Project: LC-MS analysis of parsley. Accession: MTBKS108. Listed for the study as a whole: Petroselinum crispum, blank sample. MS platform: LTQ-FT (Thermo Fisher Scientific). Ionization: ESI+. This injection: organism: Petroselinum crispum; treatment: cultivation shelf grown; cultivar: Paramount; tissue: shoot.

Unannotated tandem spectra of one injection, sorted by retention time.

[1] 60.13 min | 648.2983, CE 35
492.294 2
523.199 2
524.266 6
597.348 2
613.334 2
615.196 100
616.296 23

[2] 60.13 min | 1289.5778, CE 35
899.697 24
1179.317 33
1190.073 100

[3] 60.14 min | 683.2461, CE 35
651.304 100
652.297 81

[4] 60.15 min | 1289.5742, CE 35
654.300 100
847.292 21
1183.117 43
1227.048 13
1245.090 30
1257.394 10

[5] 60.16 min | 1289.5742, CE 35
1026.119 20
1133.656 37
1160.476 39
1226.595 100
1240.645 44
1242.761 38
1253.609 98
1272.513 27

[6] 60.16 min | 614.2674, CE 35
448.237 100
449.229 91
450.250 29
460.268 65
461.244 34
476.251 32
477.206 84
478.272 37
490.241 34
491.265 22
567.348 8
568.426 10
595.320 55
596.328 59

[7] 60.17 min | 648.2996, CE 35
492.266 3
523.249 2
524.251 5
597.331 3
613.320 3
615.239 100
616.329 23

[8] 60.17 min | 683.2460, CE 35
651.324 100
652.365 80

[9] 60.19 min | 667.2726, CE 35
635.367 48
636.356 100

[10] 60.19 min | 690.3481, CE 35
241.174 28
374.191 19
384.240 38
420.461 18
421.316 22
510.480 27
521.135 21
643.872 21
654.350 51
663.524 24
666.556 55
670.135 100
671.598 38
672.662 69

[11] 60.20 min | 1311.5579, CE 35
991.328 100
1278.917 55
1279.575 27
1293.312 34
1294.232 28

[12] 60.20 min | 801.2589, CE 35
271.175 17
286.014 6
301.104 100
403.189 12
463.024 6
651.216 15
657.672 7
668.367 7
701.299 6
715.142 9
720.119 10
739.519 7
782.831 28
783.470 48

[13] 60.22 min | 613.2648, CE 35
448.272 91
449.274 100
450.282 34
460.277 61
461.306 46
476.467 40
477.262 58
478.225 45
490.317 28
491.322 22
567.361 7
568.352 11
595.332 41
596.421 57

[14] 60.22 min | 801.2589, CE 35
271.102 15
286.148 11
301.165 100
403.129 15
421.432 7
583.253 5
620.701 5
623.256 5
639.239 7
651.355 8
701.320 7
739.478 5
782.704 28
783.329 45

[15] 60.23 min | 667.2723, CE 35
635.376 100
636.389 67

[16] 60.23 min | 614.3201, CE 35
448.224 100
449.248 92
450.294 28
451.324 7
460.241 56
461.272 52
476.422 35
477.266 59
478.295 37
490.244 28
491.268 28
568.440 7
595.342 45
596.344 64

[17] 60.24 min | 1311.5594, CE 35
865.682 10
950.744 5
1114.356 24
1130.593 8
1156.066 11
1279.202 100
1285.180 4

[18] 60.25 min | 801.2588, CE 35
286.071 12
296.960 4
301.124 100
403.314 8
420.458 4
421.261 6
632.990 3
651.231 18
669.137 6
699.850 5
768.106 4
769.324 4
775.014 3
783.152 42

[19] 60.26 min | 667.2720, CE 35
635.373 100
636.327 89

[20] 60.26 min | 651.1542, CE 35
271.084 100
272.119 13
403.170 3
433.121 5
475.107 3
519.139 59
520.232 12
565.101 6
633.262 2

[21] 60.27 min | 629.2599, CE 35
299.242 6
432.305 2
585.258 100
610.829 11
611.449 35

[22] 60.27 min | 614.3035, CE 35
448.191 100
449.298 93
450.374 27
460.276 58
461.318 40
476.287 32
477.202 67
478.214 42
490.255 24
491.350 28
567.310 8
568.383 11
595.363 48
596.355 65

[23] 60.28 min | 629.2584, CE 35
299.241 4
432.283 2
584.691 11
585.302 100
597.379 2
610.713 8
611.332 38

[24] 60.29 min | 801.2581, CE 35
258.256 5
286.139 6
287.211 6
301.077 100
302.213 54
403.367 9
421.502 6
463.356 7
597.554 5
652.317 26
746.494 8
769.468 6
783.505 25
784.424 31

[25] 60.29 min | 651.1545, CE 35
271.105 100
272.142 14
403.268 3
433.143 4
475.226 3
519.202 57
520.190 16
565.168 6

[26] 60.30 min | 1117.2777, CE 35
521.155 51
575.373 47
648.762 67
705.372 100
706.111 23
709.587 38
745.075 50
838.860 23
846.163 29
884.482 40
940.269 43
1018.552 77
1019.826 33
1098.577 78

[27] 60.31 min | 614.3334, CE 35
430.191 8
448.240 100
449.258 93
450.296 23
460.234 56
461.283 38
476.287 34
477.238 72
478.197 38
490.190 36
491.274 26
568.378 8
595.357 53
596.417 62

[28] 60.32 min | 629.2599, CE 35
299.248 5
585.266 100
611.260 51

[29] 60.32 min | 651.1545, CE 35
271.081 100
272.058 16
403.220 3
433.148 5
475.156 4
519.179 66
520.196 14
565.104 6
633.206 3

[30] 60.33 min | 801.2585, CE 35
258.132 8
286.230 16
301.055 100
302.172 83
421.355 8
580.074 8
640.708 7
643.831 7
651.581 23
652.288 25
670.441 11
780.831 9
783.311 18
784.177 55

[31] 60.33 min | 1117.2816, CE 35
534.932 22
536.405 17
547.195 40
649.181 58
777.339 16
910.682 23
955.478 26
997.849 40
1018.349 16
1019.197 100
1020.001 17
1056.741 22
1084.517 17
1098.556 71

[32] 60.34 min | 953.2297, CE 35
395.185 100
522.359 23
687.545 22
767.143 24
771.652 24
772.608 23
789.202 45
801.233 25
867.280 30
876.693 34
877.337 26
908.363 61
934.464 63
935.506 24

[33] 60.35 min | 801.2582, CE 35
286.189 9
287.041 4
301.119 100
302.138 41
403.293 7
404.382 5
421.263 3
466.502 4
599.617 4
651.487 3
652.262 4
765.333 6
783.573 11
784.470 17

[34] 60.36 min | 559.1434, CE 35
225.039 11
315.098 11
372.772 12
498.534 14
499.567 12
504.201 12
515.156 23
518.039 17
523.318 20
529.211 12
540.615 50
541.424 100
542.524 20
543.756 14

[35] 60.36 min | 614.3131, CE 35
448.238 100
449.255 62
450.360 21
460.268 48
461.378 17
476.278 30
477.237 48
478.225 25
490.234 24
491.339 19
569.401 9
586.431 5
595.302 41
596.372 55

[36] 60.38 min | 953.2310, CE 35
395.352 27
463.171 20
645.084 21
668.816 18
710.525 18
723.382 23
753.188 22
788.671 26
801.317 100
853.655 32
867.157 28
909.606 32
921.463 26
934.397 66

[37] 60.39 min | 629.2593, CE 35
299.287 4
300.209 3
585.311 100
586.313 56
611.291 51
612.282 30

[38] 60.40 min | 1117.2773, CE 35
506.041 71
551.029 51
584.096 37
629.120 86
647.970 55
648.947 100
696.381 47
704.885 70
705.946 73
706.578 48
753.467 67
1035.530 56
1080.715 49
1098.522 70

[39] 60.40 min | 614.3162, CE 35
448.243 100
449.229 74
450.351 22
460.240 49
461.365 19
476.352 42
477.191 56
478.239 17
490.232 31
491.346 22
567.423 11
569.479 11
595.314 87
596.315 66

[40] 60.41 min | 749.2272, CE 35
271.025 100
433.181 9
475.274 5
501.263 6
519.129 56
663.150 7
731.372 6

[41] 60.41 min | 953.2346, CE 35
395.042 33
457.022 35
522.231 22
547.340 25
633.339 26
771.341 35
786.301 47
788.624 72
801.293 100
806.565 21
909.283 47
917.420 23
934.507 93
935.511 19

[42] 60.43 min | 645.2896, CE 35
448.271 2
490.258 4
492.324 2
522.226 7
595.351 3
601.430 3
613.281 100
627.331 2

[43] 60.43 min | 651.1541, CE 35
271.073 100
433.183 6
475.261 4
519.131 60
565.219 6

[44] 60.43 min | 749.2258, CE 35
271.146 100
313.162 2
433.145 3
475.198 5
501.190 6
519.171 58
663.249 6

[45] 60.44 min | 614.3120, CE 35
448.334 100
449.211 62
450.334 26
460.265 53
461.346 21
476.274 24
477.210 68
478.265 23
490.182 35
568.881 14
569.559 24
570.451 23
595.328 77
596.370 67

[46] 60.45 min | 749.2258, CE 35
271.059 100
272.138 26
433.069 5
433.926 4
475.234 4
501.178 6
502.292 3
519.144 48
520.233 24
663.138 8
664.296 3
705.271 3
731.304 7
732.429 3

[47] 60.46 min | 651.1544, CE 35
271.114 100
403.168 3
433.178 6
475.247 3
519.190 60
565.167 5

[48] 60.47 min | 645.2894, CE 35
299.191 2
399.090 2
448.216 3
490.245 5
522.254 8
523.349 3
595.335 2
601.228 3
613.289 100
614.314 35
627.289 3

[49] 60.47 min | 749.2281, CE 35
271.084 100
272.112 27
433.169 5
475.352 4
483.315 2
501.174 5
502.224 3
519.169 49
520.210 27
663.082 6
664.301 6
731.364 4
732.298 3

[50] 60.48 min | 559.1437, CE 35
307.266 19
358.065 22
459.206 24
473.157 20
497.401 47
512.136 23
515.408 55
523.276 48
524.219 35
531.487 22
540.377 100
540.983 31
541.613 100
550.624 33

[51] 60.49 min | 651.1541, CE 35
271.074 100
403.142 3
433.215 5
475.224 5
519.137 58
565.177 6

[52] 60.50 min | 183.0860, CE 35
68.940 4
99.004 3
111.054 3
128.998 11
141.862 10
146.968 64
164.966 100

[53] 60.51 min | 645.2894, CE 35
448.326 2
490.244 4
522.225 8
523.333 3
595.380 4
601.337 4
613.312 100
614.293 35
627.326 3
628.381 2

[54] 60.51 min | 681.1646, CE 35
286.097 8
301.106 100
463.168 7
505.217 4
531.279 2
549.103 49
595.038 6
662.534 7
663.370 4

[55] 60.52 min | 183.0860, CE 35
69.025 4
99.030 3
110.942 3
128.929 11
141.873 11
146.952 64
164.965 100

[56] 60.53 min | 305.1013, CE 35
202.993 100

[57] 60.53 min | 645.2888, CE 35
448.179 3
490.226 4
492.346 2
522.215 6
523.216 3
595.362 3
601.397 4
602.461 3
613.298 100
614.299 40
627.297 3
628.409 2

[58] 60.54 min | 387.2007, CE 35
207.055 12
230.984 7
248.843 15
263.061 10
275.237 7
279.150 7
297.167 12
311.022 6
315.377 7
329.100 7
340.422 11
351.366 14
357.157 17
369.209 100

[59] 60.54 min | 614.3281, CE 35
448.290 51
449.242 44
450.161 18
451.296 16
460.221 30
467.342 17
477.253 63
478.395 20
553.464 14
569.408 48
570.439 100
595.311 65
596.420 99
605.298 24

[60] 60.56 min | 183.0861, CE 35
68.959 4
99.008 3
110.939 4
129.019 11
141.951 9
146.961 62
164.965 100

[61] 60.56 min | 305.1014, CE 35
202.998 100

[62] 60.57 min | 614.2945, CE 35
448.222 32
449.350 28
450.286 8
460.232 25
476.354 24
477.241 25
491.166 12
553.241 7
569.290 100
570.475 53
577.744 13
582.502 8
595.390 53
596.358 60

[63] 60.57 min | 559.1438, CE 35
271.054 14
311.303 14
361.016 14
379.312 37
386.187 11
411.367 14
513.146 13
522.369 20
523.377 13
531.599 13
540.327 44
541.289 100
549.343 31
550.887 19

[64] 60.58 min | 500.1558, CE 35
329.719 16
336.137 35
368.366 21
436.273 15
437.385 20
453.734 33
456.038 22
457.267 19
458.999 67
463.999 37
464.660 14
477.971 22
481.339 43
482.141 100

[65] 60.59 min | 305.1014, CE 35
203.004 100

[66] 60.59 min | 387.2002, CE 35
137.125 6
207.129 13
231.172 10
249.102 23
297.100 11
318.654 6
325.304 6
327.150 10
329.072 6
341.346 18
350.971 15
357.103 7
369.179 100
378.318 8

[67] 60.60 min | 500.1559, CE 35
234.218 14
311.142 13
325.183 12
367.317 18
417.733 16
453.281 12
453.968 37
456.226 11
458.766 34
472.295 13
478.165 13
481.331 44
482.269 100
483.176 18

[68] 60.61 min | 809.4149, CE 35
379.428 23
633.273 21
647.621 24
680.978 36
711.607 41
723.346 27
742.659 29
747.162 25
753.887 65
765.498 48
773.273 22
790.983 66
791.630 100
800.915 22

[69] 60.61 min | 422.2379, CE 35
126.998 4
230.986 19
248.949 100
368.968 3
386.379 8
386.979 18
404.424 7

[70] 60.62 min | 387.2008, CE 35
197.137 3
230.183 7
249.087 8
279.086 5
341.075 26
341.915 6
343.166 4
345.705 4
350.912 7
357.217 5
359.309 4
369.137 100
371.415 5
378.378 5

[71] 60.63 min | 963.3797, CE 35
427.343 35
549.224 69
559.321 34
778.437 24
804.100 19
813.625 28
833.600 26
866.608 25
873.123 28
887.817 32
926.215 39
931.573 50
944.560 61
945.434 100

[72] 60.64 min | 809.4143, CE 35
399.427 9
417.269 12
437.305 14
519.163 7
561.425 8
591.545 7
659.677 8
668.999 9
671.179 7
765.472 24
777.260 7
790.403 17
791.339 100
792.122 15

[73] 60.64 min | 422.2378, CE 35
126.970 4
231.080 16
248.936 100
266.047 2
368.976 4
386.810 27
403.182 3
404.279 8

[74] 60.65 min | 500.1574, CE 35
227.052 17
275.320 10
293.904 11
363.015 14
412.148 16
425.326 25
445.001 12
454.127 46
456.257 23
457.561 15
459.046 33
470.950 18
481.464 43
482.370 100

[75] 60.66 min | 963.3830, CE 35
291.348 31
549.391 36
557.649 29
653.540 36
701.474 28
712.421 29
713.274 28
741.436 38
800.586 37
871.601 51
925.415 41
927.172 100
931.911 51
944.819 91

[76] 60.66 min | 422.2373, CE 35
126.954 3
212.932 3
230.944 19
248.875 100
386.148 5
386.985 25
403.265 3
404.322 5

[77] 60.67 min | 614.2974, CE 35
350.323 7
448.220 17
449.534 27
460.316 13
461.287 7
566.476 7
568.527 9
569.419 100
570.396 58
577.631 7
581.228 8
595.398 59
596.237 39
597.310 7

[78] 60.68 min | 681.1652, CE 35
286.137 8
301.114 100
343.224 2
433.237 3
463.107 5
505.260 3
549.242 50
595.180 4
637.366 4
662.433 4
663.318 6

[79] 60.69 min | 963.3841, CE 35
611.521 46
620.616 45
629.395 58
640.809 67
672.705 51
799.153 31
800.115 69
807.539 92
906.494 32
919.040 35
930.868 39
944.369 75
945.258 100
946.077 45

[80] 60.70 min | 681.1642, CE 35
258.066 3
286.150 11
301.147 100
343.079 2
463.153 9
505.223 4
549.196 49
595.256 4
637.282 3
662.368 4
663.281 5

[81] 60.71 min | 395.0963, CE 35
118.987 4
127.036 2
147.043 100
165.005 6
167.077 6
231.120 4
253.289 5
291.106 11
335.253 7
376.386 9
377.355 31

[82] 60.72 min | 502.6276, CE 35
402.284 18
416.437 13
417.341 30
420.683 48
441.921 25
456.266 19
458.387 15
459.487 38
461.145 53
466.363 21
480.189 20
484.247 100
485.277 52
486.307 14

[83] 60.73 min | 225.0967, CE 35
147.027 5
162.986 11
165.049 6
169.069 5
179.114 8
181.102 3
183.151 9
183.918 25
189.020 18
192.982 5
197.084 15
206.999 100
207.998 4
209.044 15

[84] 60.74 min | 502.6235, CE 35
273.296 22
335.208 20
364.874 20
367.357 22
373.017 31
403.243 26
411.852 28
456.059 32
459.307 51
460.963 43
467.391 25
484.160 96
485.313 100
493.237 20

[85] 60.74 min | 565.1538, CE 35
271.089 100
317.129 2
403.218 3
433.181 49
479.423 2
521.309 21
546.691 2
547.328 5

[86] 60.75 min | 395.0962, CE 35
118.987 4
127.093 3
146.937 100
165.050 4
167.099 5
231.132 3
253.279 4
291.180 10
335.265 5
377.079 42

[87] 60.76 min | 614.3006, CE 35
448.238 17
449.249 20
515.817 12
568.199 9
569.368 73
570.343 54
578.283 20
584.975 14
591.923 11
592.597 9
595.492 77
596.344 100
597.646 9
605.764 12

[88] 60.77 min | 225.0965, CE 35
109.041 4
147.064 4
163.064 6
165.035 8
179.096 9
181.022 5
183.059 8
184.028 25
189.166 15
196.194 3
197.114 11
207.059 100
208.209 5
209.117 18

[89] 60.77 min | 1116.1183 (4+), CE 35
591.869 6
639.860 8
648.406 11
704.996 18
859.651 8
1018.353 36
1098.888 5
1339.995 7
1371.808 13
1372.427 6
1408.796 10
1526.823 100
1527.630 6
1583.281 13

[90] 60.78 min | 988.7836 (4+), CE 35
826.482 28
859.515 45
904.708 31
905.325 44
909.109 38
910.069 23
1067.395 100
1068.139 30
1116.888 76
1201.670 35
1202.431 88
1238.625 44
1239.716 27
1356.563 27

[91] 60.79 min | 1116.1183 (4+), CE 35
582.969 19
648.340 48
688.477 8
704.908 25
947.985 16
953.271 7
1053.176 23
1055.865 10
1097.595 12
1408.850 39
1409.636 9
1421.473 8
1526.478 100
1527.280 22
